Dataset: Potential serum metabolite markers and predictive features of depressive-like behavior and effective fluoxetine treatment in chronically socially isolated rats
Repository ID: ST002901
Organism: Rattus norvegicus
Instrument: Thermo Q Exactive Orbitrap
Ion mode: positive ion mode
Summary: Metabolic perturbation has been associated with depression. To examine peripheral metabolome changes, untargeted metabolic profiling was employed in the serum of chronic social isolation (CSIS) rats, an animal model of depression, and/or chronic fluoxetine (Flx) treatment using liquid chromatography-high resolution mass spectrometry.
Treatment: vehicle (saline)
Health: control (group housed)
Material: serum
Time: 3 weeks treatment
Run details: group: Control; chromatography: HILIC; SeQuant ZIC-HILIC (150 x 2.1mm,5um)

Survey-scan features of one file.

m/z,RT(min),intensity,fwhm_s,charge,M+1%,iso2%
416.0653,13.88,5.2e4,23,-,-,-
786.5975,13.88,4.7e4,129,-,-,-
128.0618,13.88,3.1e4,33,-,-,-
200.2369,13.88,2.9e4,95,-,-,-
178.0706,13.88,2.9e4,33,-,-,-
258.1238,13.93,1.2e6,20,-,-,-
114.0660,13.93,1.1e6,118,-,-,-
258.1209,13.93,8.8e5,17,-,-,-
221.1102,13.93,8.1e5,135,-,-,-
258.1279,13.93,3.8e5,20,-,-,-
537.6950,13.93,3.1e5,13,-,-,-
102.0660,13.93,2.8e5,33,-,-,-
166.0260,13.93,2.6e5,17,-,-,-
98.9837,13.93,1.7e5,13,-,-,-
358.1120,13.93,1.5e5,17,-,-,-
280.1072,13.93,1.4e5,17,-,-,-
83.0518,13.93,1.2e5,43,-,-,-
83.0553,13.93,9.7e4,33,-,-,-
141.1018,13.93,8.0e4,17,-,-,-
83.0490,13.93,5.3e4,76,-,-,-
118.1223,13.93,3.8e4,23,-,-,-
83.0756,13.93,3.8e4,37,-,-,-
117.1021,13.93,3.0e4,43,-,-,-
222.1481,13.93,2.9e4,56,-,-,-
296.0650,13.99,1.4e6,20,1,10,6
794.2952,13.99,1.1e6,13,1,25,-
221.0180,13.99,1.0e6,20,1,5,-
124.9993,13.99,8.2e5,17,-,-,-
84.0572,13.99,7.7e5,63,1,7,-
259.1070,13.99,7.4e5,17,-,-,-
84.0806,13.99,7.4e5,33,-,-,-
74.0599,13.99,6.4e5,46,-,-,-
605.1809,13.99,6.3e5,17,1,18,-
64.5263,13.99,6.2e5,17,-,-,-
665.7444,13.99,4.5e5,13,-,-,-
348.0784,13.99,4.5e5,20,-,-,-
241.0990,13.99,4.4e5,918,-,-,-
140.0104,13.99,3.1e5,17,-,-,-
553.1670,13.99,2.8e5,13,-,-,-
408.6427,13.99,2.8e5,13,-,-,-
213.1594,13.99,1.9e5,17,-,-,-
571.1865,13.99,1.6e5,13,-,-,-
220.0883,13.99,1.6e5,241,1,17,-
317.1576,13.99,1.5e5,20,-,-,-
284.1057,13.99,1.4e5,17,-,-,-
443.5871,13.99,1.1e5,20,-,-,-
358.0340,13.99,1.1e5,13,-,-,-
442.6357,13.99,1.1e5,13,-,-,-
326.0840,13.99,1.1e5,20,-,-,-
70.0216,13.99,9.4e4,17,-,-,-
64.7771,13.99,6.7e4,13,-,-,-
163.0305,13.99,6.5e4,142,-,-,-
101.0708,13.99,5.8e4,26,-,-,-
199.1801,13.99,5.8e4,128,-,-,-
167.0448,13.99,5.5e4,179,-,-,-
189.0461,13.99,5.2e4,43,-,-,-
196.1257,13.99,3.2e4,89,-,-,-
114.0680,13.99,3.1e4,17,-,-,-
637.1155,13.99,3.0e4,13,-,-,-
105.0445,13.99,3.0e4,23,-,-,-
128.0816,13.99,2.7e4,241,-,-,-
202.1221,13.99,2.7e4,26,-,-,-
258.1359,14.04,1.3e5,20,-,-,-
83.0682,14.04,9.3e4,33,-,-,-
60.0809,14.04,7.8e4,56,-,-,-
83.0804,14.04,7.4e4,20,-,-,-
595.1522,14.04,5.6e4,17,-,-,-
338.0497,14.04,4.2e4,23,-,-,-
180.0653,14.04,4.2e4,148,-,-,-
83.0773,14.04,2.2e4,40,-,-,-
231.1698,14.10,6.5e5,13,1,10,-
173.1282,14.10,5.9e4,20,-,-,-
238.1089,14.10,5.7e4,141,-,-,-
392.1048,14.10,5.6e4,23,-,-,-
168.0651,14.10,3.2e4,141,-,-,-
73.0840,14.10,2.9e4,164,-,-,-
125.0150,14.15,4.5e5,39,-,-,-
83.0560,14.15,1.4e5,33,-,-,-
135.0026,14.15,9.8e4,118,-,-,-
147.1125,14.15,6.1e4,23,-,-,-
228.2681,14.15,3.7e4,95,-,-,-
146.1172,14.15,3.5e4,26,-,-,-
167.0812,14.15,2.2e4,46,-,-,-
226.9508,14.21,5.3e4,112,-,-,-
239.0689,14.26,9.2e4,16,-,-,-
254.1493,14.26,4.6e4,20,-,-,-
161.1281,14.26,3.0e4,20,-,-,-
83.0400,14.32,5.3e4,112,-,-,-
184.1076,14.32,3.4e4,20,-,-,-
252.1702,14.32,2.9e4,23,-,-,-
239.1382,14.32,2.3e4,23,-,-,-
74.0963,14.37,1.5e6,33,-,-,-
64.0159,14.37,1.3e6,26,-,-,-
84.0806,14.37,7.6e5,36,-,-,-
60.0558,14.37,5.2e5,128,-,-,-
130.1588,14.37,4.6e5,75,-,-,-
141.1132,14.37,4.2e5,23,-,-,-
82.0480,14.37,2.6e5,20,-,-,-
124.0886,14.37,1.5e5,30,-,-,-
393.2965,14.37,6.1e4,98,-,-,-
299.1820,14.37,2.9e4,115,-,-,-
388.3409,14.37,2.6e4,62,-,-,-
96.0572,14.37,2.3e4,75,-,-,-
226.1643,14.37,2.3e4,33,-,-,-
229.1290,14.43,1.7e6,13,1,9,-
144.9819,14.43,1.3e6,105,-,-,-
197.0004,14.43,9.7e5,13,-,-,-
154.9899,14.43,7.2e5,13,-,-,-
138.9950,14.43,5.7e5,13,-,-,-
146.9800,14.43,5.6e5,142,-,-,-
224.0112,14.43,4.0e5,13,-,-,-
110.0198,14.43,3.0e5,13,-,-,-
139.9876,14.43,2.6e5,13,-,-,-
180.0215,14.43,2.0e5,13,-,-,-
196.0164,14.43,1.8e5,13,-,-,-
296.1266,14.43,1.7e5,10,-,-,-
181.0140,14.43,1.7e5,13,-,-,-
180.9894,14.43,1.7e5,13,-,-,-
199.0008,14.43,1.3e5,13,-,-,-
226.0117,14.43,1.2e5,13,-,-,-
141.9831,14.43,1.2e5,13,-,-,-
141.9579,14.43,1.1e5,13,-,-,-
251.1107,14.43,1.1e5,13,-,-,-
169.9769,14.43,1.0e5,16,-,-,-
157.0056,14.43,9.9e4,13,-,-,-
186.9807,14.43,7.7e4,13,-,-,-
155.9735,14.43,7.6e4,13,-,-,-
153.0107,14.43,7.5e4,13,-,-,-
137.9871,14.43,6.2e4,20,-,-,-
128.9505,14.43,5.7e4,30,-,-,-
195.0050,14.43,5.3e4,20,-,-,-
200.9961,14.43,4.9e4,26,-,-,-
152.9946,14.43,4.7e4,26,-,-,-
195.9930,14.43,4.7e4,26,-,-,-
354.9309,14.43,4.3e4,39,-,-,-
201.9904,14.43,4.2e4,89,-,-,-
273.0927,14.43,3.6e4,13,-,-,-
413.2647,14.43,3.0e4,75,-,-,-
103.9551,14.43,2.9e4,95,-,-,-
100.0721,14.43,2.7e4,26,-,-,-
106.0860,14.43,2.3e4,105,-,-,-
210.1119,14.43,2.3e4,23,-,-,-
92.0367,14.43,2.1e4,56,-,-,-
133.1333,14.48,2.5e5,20,-,-,-
170.0920,14.48,7.9e4,16,-,-,-
83.0407,14.48,3.1e4,26,-,-,-
83.0578,14.54,5.2e5,52,-,-,-
187.1437,14.54,4.3e5,16,-,-,-
142.1224,14.54,8.2e4,277,-,-,-
253.1995,14.54,6.7e4,13,-,-,-
227.1749,14.54,6.7e4,13,-,-,-
189.0729,14.54,5.9e4,92,-,-,-
151.0299,14.54,5.1e4,23,-,-,-
126.0911,14.54,3.3e4,234,-,-,-
82.0133,14.54,2.8e4,79,-,-,-
256.1748,14.54,2.5e4,134,-,-,-
82.0651,14.54,2.3e4,125,-,-,-
784.5777,14.54,2.1e4,23,-,-,-
250.1770,14.59,5.7e4,72,-,-,-
88.0505,14.59,4.8e4,118,-,-,-
152.0322,14.59,2.8e4,79,-,-,-
130.0609,14.59,2.5e4,95,-,-,-
129.0737,14.59,2.2e4,36,-,-,-
83.0686,14.65,8.4e4,63,-,-,-
114.5582,14.65,8.3e4,72,-,-,-
124.0237,14.65,6.1e4,69,-,-,-
238.1149,14.65,3.3e4,115,-,-,-
165.0098,14.65,3.0e4,157,-,-,-
151.0406,14.65,3.0e4,43,-,-,-
209.1272,14.65,2.9e4,20,-,-,-
152.1068,14.65,2.8e4,98,-,-,-
115.0539,14.65,2.5e4,49,-,-,-
112.0057,14.65,2.4e4,62,-,-,-
165.0506,14.70,1.4e6,49,1,5,14
123.0401,14.70,9.8e5,69,1,3,14
88.0755,14.70,8.3e5,49,-,-,-
164.0665,14.70,6.6e5,69,1,4,15
180.0862,14.70,6.1e5,13,1,6,-
74.0599,14.70,5.3e5,23,-,-,-
152.0357,14.70,5.1e5,72,1,12,9
84.0572,14.70,4.9e5,23,-,-,-
162.0757,14.70,2.7e5,16,-,-,-
225.1316,14.70,2.5e5,13,-,-,-
255.1332,14.70,2.0e5,36,1,13,-
110.0081,14.70,1.7e5,69,-,-,-
172.1077,14.70,1.4e5,13,-,-,-
193.0619,14.70,1.1e5,72,-,-,-
144.0652,14.70,1.0e5,633,-,-,-
202.0682,14.70,8.4e4,16,-,-,-
203.1395,14.70,6.3e4,23,-,-,-
239.1482,14.70,5.0e4,102,-,-,-
145.0492,14.70,4.9e4,13,-,-,-
231.1696,14.70,4.7e4,13,-,-,-
193.0654,14.70,4.7e4,52,-,-,-
81.0473,14.70,4.3e4,16,-,-,-
136.0480,14.70,4.3e4,95,-,-,-
184.0564,14.70,4.3e4,72,-,-,-
211.0559,14.70,4.0e4,66,-,-,-
172.1521,14.70,3.4e4,215,-,-,-
177.9957,14.70,3.3e4,82,-,-,-
